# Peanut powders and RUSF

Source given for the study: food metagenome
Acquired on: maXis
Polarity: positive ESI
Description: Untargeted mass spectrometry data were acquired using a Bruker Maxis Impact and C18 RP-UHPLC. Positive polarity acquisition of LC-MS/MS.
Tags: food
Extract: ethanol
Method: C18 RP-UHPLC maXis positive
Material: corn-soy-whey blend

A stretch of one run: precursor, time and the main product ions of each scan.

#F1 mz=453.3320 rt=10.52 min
```
	187.0346 | 100%
	184.8865 | 19%
	453.3354 | 18%
	188.0369 | 11%
	193.0846 | 6%
	179.0670 | 6%
	82.9423 | 4%
```

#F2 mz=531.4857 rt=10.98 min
```
	531.4847 | 100%
	158.9609 | 26%
	226.9506 | 12%
	90.9733 | 11%
	200.9478 | 10%
	184.8857 | 4%
	529.3599 | 4%
	381.1879 | 3%
	284.8154 | 3%
	252.8737 | 3%
	529.4722 | 3%
```

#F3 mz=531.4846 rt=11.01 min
```
	531.4855 | 100%
	158.9630 | 12%
	90.9748 | 10%
	226.9476 | 8%
	529.4545 | 3%
	191.0253 | 3%
	184.8885 | 2%
	445.3153 | 2%
	162.9942 | 2%
	190.9194 | 2%
	529.4186 | 2%
	134.9994 | 2%
```

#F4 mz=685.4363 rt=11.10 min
```
	685.4373 | 100%
	216.9215 | 37%
	226.9496 | 37%
	158.9619 | 13%
	218.9178 | 13%
	195.0972 | 8%
	683.4266 | 8%
	175.9500 | 6%
	423.2321 | 6%
	284.8146 | 6%
	197.0746 | 6%
	315.1920 | 5%
	200.9524 | 5%
```

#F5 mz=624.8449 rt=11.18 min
```
	622.0271 | 100%
	623.0306 | 16%
	540.0018 | 11%
	226.9491 | 5%
	477.9879 | 5%
	558.0181 | 5%
	158.9607 | 5%
	216.9187 | 3%
	413.9727 | 3%
	218.9166 | 2%
	200.9524 | 2%
	331.9508 | 2%
	541.0270 | 2%
	455.9847 | 2%
```

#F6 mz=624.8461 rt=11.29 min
```
	622.0283 | 100%
	623.0304 | 17%
	540.0012 | 12%
	226.9484 | 7%
	477.9890 | 6%
	158.9617 | 6%
	216.9211 | 5%
	558.0176 | 5%
	475.9851 | 4%
	218.9162 | 2%
	621.4055 | 2%
	200.9466 | 2%
	455.9935 | 2%
	393.9699 | 2%
```

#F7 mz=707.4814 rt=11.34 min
```
	639.4952 | 100%
	640.4984 | 36%
	200.9487 | 26%
	226.9480 | 15%
	216.9209 | 14%
	641.5022 | 12%
	336.9211 | 8%
	158.9619 | 7%
	707.4818 | 5%
	705.5024 | 5%
	243.9389 | 5%
	179.0643 | 3%
	237.1040 | 3%
```

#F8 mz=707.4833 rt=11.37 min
```
	639.4948 | 100%
	640.4984 | 34%
	226.9481 | 28%
	200.9494 | 22%
	216.9201 | 16%
	158.9615 | 12%
	641.5026 | 12%
	336.9248 | 11%
	90.9746 | 7%
	707.4807 | 6%
	705.5225 | 4%
	437.1892 | 4%
	642.5101 | 3%
	311.1477 | 3%
```

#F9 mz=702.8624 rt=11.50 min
```
	226.9494 | 100%
	158.9617 | 19%
	362.9268 | 13%
	216.9201 | 7%
	430.9120 | 6%
	90.9734 | 6%
	294.9343 | 6%
	200.9505 | 6%
	123.0404 | 3%
	193.0824 | 3%
	205.0450 | 3%
```

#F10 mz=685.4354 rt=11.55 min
```
	685.4354 | 100%
	226.9488 | 1%
```

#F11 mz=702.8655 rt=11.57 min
```
	226.9492 | 100%
	158.9614 | 27%
	362.9268 | 11%
	430.9106 | 8%
	227.9520 | 7%
	200.9490 | 6%
	216.9171 | 6%
	90.9743 | 5%
	228.9543 | 4%
	607.3944 | 4%
	137.0562 | 3%
	132.9799 | 3%
```

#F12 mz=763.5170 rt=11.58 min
```
	101.0689 | 100%
	226.9499 | 55%
	216.9211 | 21%
	158.9625 | 9%
	200.9521 | 8%
	102.0719 | 8%
	352.8938 | 8%
	184.0688 | 5%
	218.9185 | 5%
	90.9732 | 5%
	336.9278 | 4%
	294.9365 | 4%
	420.8803 | 3%
	362.9209 | 3%
```
